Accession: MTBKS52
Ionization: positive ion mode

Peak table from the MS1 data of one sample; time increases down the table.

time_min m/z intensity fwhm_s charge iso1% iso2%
12.69 145.961 2.4e1 5 - - -
12.69 114.016 5.1e0 5 - - -
12.70 113.965 3.1e1 4 - - -
12.70 274.870 8.9e0 5 - - -
12.71 112.199 2.0e0 3 - - -
12.72 128.956 1.7e1 10 - - -
12.72 433.241 3.0e0 3 - - -
12.72 791.461 2.0e0 4 - - -
12.73 101.963 5.1e0 5 - - -
12.73 509.300 1.9e1 7 1 37 -
12.73 473.361 1.6e1 7 - - -
12.73 130.979 6.1e0 4 - - -
12.73 122.976 5.1e0 6 - - -
12.73 121.961 2.0e0 4 - - -
12.74 241.888 2.3e1 6 - - -
12.74 165.994 1.8e1 5 - - -
12.74 287.924 3.0e0 3 - - -
12.74 172.973 3.0e0 4 - - -
12.74 458.865 2.0e0 5 - - -
12.75 223.994 2.3e1 7 - - -
12.75 117.965 1.3e1 6 - - -
12.75 149.024 1.1e1 4 - - -
12.75 156.994 1.0e1 7 - - -
12.76 130.011 5.1e0 3 - - -
12.77 364.318 6.1e0 4 - - -
12.77 242.889 6.1e0 5 - - -
12.78 101.508 1.3e1 6 - - -
12.78 101.009 9.1e0 5 - - -
12.78 158.006 9.1e0 5 - - -
12.78 144.989 6.1e0 4 - - -
12.78 111.705 2.0e0 4 - - -
12.79 182.970 3.4e1 5 - - -
12.79 126.975 5.9e0 4 - - -
12.80 141.959 3.3e1 4 - - -
12.80 224.990 2.0e0 5 - - -
12.81 158.968 3.6e1 7 - - -
12.81 245.889 1.0e1 4 - - -
12.81 111.614 5.1e0 2 - - -
12.81 152.987 4.1e0 4 - - -
12.81 270.894 3.0e0 4 - - -
